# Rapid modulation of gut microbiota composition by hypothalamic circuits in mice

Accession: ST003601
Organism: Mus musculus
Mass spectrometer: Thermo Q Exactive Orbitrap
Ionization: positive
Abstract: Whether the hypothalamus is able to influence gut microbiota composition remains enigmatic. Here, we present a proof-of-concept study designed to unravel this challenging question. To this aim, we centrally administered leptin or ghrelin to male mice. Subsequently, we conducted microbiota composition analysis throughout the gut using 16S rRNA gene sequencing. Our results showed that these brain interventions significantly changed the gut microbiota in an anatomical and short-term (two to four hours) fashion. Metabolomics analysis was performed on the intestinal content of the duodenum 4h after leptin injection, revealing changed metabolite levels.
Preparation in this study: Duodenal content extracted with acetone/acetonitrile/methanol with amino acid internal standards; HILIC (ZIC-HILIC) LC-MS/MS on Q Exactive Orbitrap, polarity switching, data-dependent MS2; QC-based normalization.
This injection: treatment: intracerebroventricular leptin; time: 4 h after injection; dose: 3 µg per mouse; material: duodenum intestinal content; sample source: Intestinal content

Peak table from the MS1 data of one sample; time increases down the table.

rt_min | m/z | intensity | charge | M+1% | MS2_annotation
6.32 | 480.2773 | 2.1e6 | 1 | 30 |
6.37 | 128.1069 | 3.8e6 | 1 | 8 | C7H14NO+
6.37 | 358.2583 | 1.9e6 | 1 | 21 |
6.43 | 83.0604 | 1.2e8 | - | - |
6.43 | 516.2988 | 8.5e6 | 1 | 27 | C26H46NO7S+
6.43 | 428.3005 | 4.1e6 | - | - | CAR 16:2;O2, C23H41NO6 [M+H]+
6.49 | 300.2894 | 5.5e6 | 1 | 18 |
6.49 | 260.1854 | 4.1e6 | 1 | 15 |
6.49 | 84.0807 | 3.2e6 | - | - |
6.49 | 748.5270 | 2.6e6 | 1 | 47 |
6.49 | 776.5582 | 2.2e6 | 1 | 50 |
6.54 | 83.0604 | 1.3e8 | - | - |
6.54 | 156.1383 | 3.9e6 | 1 | 9 |
6.54 | 724.5270 | 2.3e6 | 1 | 42 | C41H75NO7P+
6.60 | 792.5528 | 2.5e6 | 1 | 49 | PE 40:6, C45H78NO8P [M+H]+
6.66 | 768.5533 | 1.0e7 | 1 | 45 |
6.66 | 740.5219 | 3.4e6 | 1 | 42 | PE 36:4, C41H74NO8P [M+H]+
6.71 | 122.0964 | 3.2e7 | 1 | 9 | Phenethylamine, C8H11N [M+H]+
6.71 | 742.5371 | 2.7e6 | 1 | 47 | PE 36:3, C41H76NO8P [M+H]+
6.71 | 217.1546 | 1.9e6 | 1 | 10 | C10H21N2O3+
6.77 | 744.5532 | 1.0e7 | 1 | 43 |
6.82 | 716.5219 | 4.3e6 | 1 | 44 | PE 34:2, C39H74NO8P [M+H]+
6.82 | 84.0807 | 3.8e6 | - | - |
6.88 | 83.0604 | 1.7e8 | 1 | 5 |
6.88 | 533.3257 | 6.6e7 | 1 | 30 |
6.88 | 516.2990 | 1.2e7 | 1 | 27 |
6.88 | 246.1698 | 4.4e6 | 1 | 10 |
6.88 | 498.2883 | 3.0e6 | 1 | 28 | C26H44NO6S+
6.93 | 81.0448 | 1.2e7 | 1 | 6 |
7.04 | 142.1226 | 7.7e6 | 1 | 9 | C8H16NO+
7.04 | 154.0862 | 6.6e6 | 1 | 9 | C8H12NO2+
7.04 | 74.0965 | 5.9e6 | 1 | 5 |
7.04 | 279.1700 | 4.5e6 | - | - |
7.04 | 160.1331 | 2.2e6 | 1 | 7 | C8H18NO2+
7.04 | 132.1019 | 1.9e6 | - | - | C6H14NO2+
7.10 | 83.0603 | 1.7e8 | - | - |
7.10 | 116.1070 | 5.2e7 | 1 | 7 | C6H14NO+
7.10 | 84.0807 | 4.3e6 | 1 | 7 | C5H10N+
7.10 | 203.1390 | 3.6e6 | 1 | 8 | C9H19N2O3+
7.10 | 144.9821 | 3.1e6 | - | - |
7.10 | 358.2219 | 2.3e6 | - | - | CAR 11:2;O2, C18H31NO6 [M+H]+
7.10 | 346.2220 | 2.2e6 | - | - | CAR 10:1;O2, C17H31NO6 [M+H]+
7.10 | 130.1590 | 2.0e6 | - | - |
7.15 | 232.1542 | 1.1e8 | 1 | 12 | C11H22NO4+
7.15 | 344.2539 | 5.6e6 | 1 | 18 |
7.15 | 146.0923 | 1.8e6 | - | - | C5H12N3O2+
7.21 | 245.1857 | 1.8e7 | 1 | 12 |
7.21 | 128.1069 | 1.1e7 | 1 | 8 | C7H14NO+
7.21 | 130.1226 | 6.1e6 | 1 | 6 | C7H16NO+
7.21 | 151.0614 | 2.4e6 | - | - | C6H7N4O+
7.21 | 130.1590 | 2.2e6 | - | - |
7.26 | 344.2063 | 4.9e6 | 1 | 17 |
7.26 | 342.2382 | 2.3e6 | 1 | 18 |
7.31 | 187.1229 | 2.5e6 | 1 | 12 |
7.37 | 137.0458 | 1.1e8 | 1 | 6 |
7.37 | 269.0878 | 9.9e7 | 1 | 11 |
7.37 | 84.0637 | 8.1e6 | - | - |
7.37 | 330.2382 | 2.5e6 | 1 | 17 |
7.42 | 123.0552 | 6.7e6 | - | - | Nicotinamide, C6H6N2O [M+H]+
7.42 | 61.0399 | 4.0e6 | - | - |
7.42 | 265.1544 | 3.7e6 | - | - |
7.42 | 378.2383 | 3.2e6 | - | - | C20H32N3O4+
7.42 | 788.5432 | 1.7e6 | 1 | 43 | PS 36:2, C42H78NO10P [M+H]+
7.48 | 114.0913 | 1.2e7 | 1 | 7 | C6H12NO+
7.48 | 311.1598 | 5.7e6 | 1 | 16 |
7.53 | 318.2999 | 1.3e7 | - | - |
7.53 | 328.2227 | 7.1e6 | 1 | 15 |
7.53 | 89.0419 | 5.8e6 | - | - |
7.53 | 279.1700 | 5.7e6 | - | - |
7.53 | 427.2912 | 4.3e6 | 1 | 21 | C21H39N4O5+
7.53 | 108.0642 | 2.2e6 | - | - |
7.59 | 95.0603 | 7.7e6 | - | - | C5H7N2+
7.59 | 130.0862 | 3.0e6 | 1 | 7 |
7.59 | 90.0913 | 2.9e6 | - | - |
7.59 | 549.3202 | 2.4e6 | 1 | 27 |
7.59 | 86.0964 | 1.8e6 | - | - | C5H12N+
7.64 | 189.1233 | 7.9e6 | 1 | 8 | C8H17N2O3+
7.64 | 100.0756 | 3.7e6 | 1 | 6 |
7.64 | 130.1226 | 3.6e6 | 1 | 8 | C7H16NO+
7.64 | 144.9821 | 3.3e6 | 1 | 4 |
7.70 | 218.1386 | 7.2e7 | 1 | 11 |
7.70 | 161.1072 | 1.5e7 | 1 | 11 |
7.70 | 318.1906 | 1.0e7 | 1 | 16 | CAR 8:1;O2, C15H27NO6 [M+H]+
7.70 | 478.2925 | 3.9e6 | 1 | 24 |
7.75 | 231.1701 | 2.6e7 | 1 | 12 |
7.75 | 114.0662 | 4.1e6 | - | - |
7.75 | 144.1019 | 2.9e6 | - | - | C7H14NO2+
7.75 | 342.2383 | 2.6e6 | 1 | 16 | diprotin A, C17H31N3O4 [M+H]+
7.75 | 118.0862 | 1.7e6 | 1 | 6 |
7.80 | 83.0603 | 1.6e8 | 1 | 4 |
7.80 | 482.3239 | 5.0e7 | 1 | 25 |
7.80 | 81.0448 | 1.9e7 | 1 | 5 | C4H5N2+
7.80 | 480.3082 | 1.1e7 | 1 | 25 | LPE 18:1, C23H46NO7P [M+H]+
7.80 | 316.2226 | 4.7e6 | 1 | 16 | C15H30N3O4+
7.80 | 263.1421 | 2.8e6 | - | - | C11H23N2O3S+
7.80 | 495.2960 | 2.1e6 | 1 | 30 | C28H39N4O4+
7.86 | 160.1332 | 6.5e8 | 1 | 9 | C8H18NO2+
7.86 | 229.1544 | 2.3e7 | 1 | 11 |
7.86 | 454.2924 | 1.9e7 | 1 | 20 | LPE 16:0, C21H44NO7P [M+H]+
7.86 | 90.0913 | 2.8e6 | - | - |
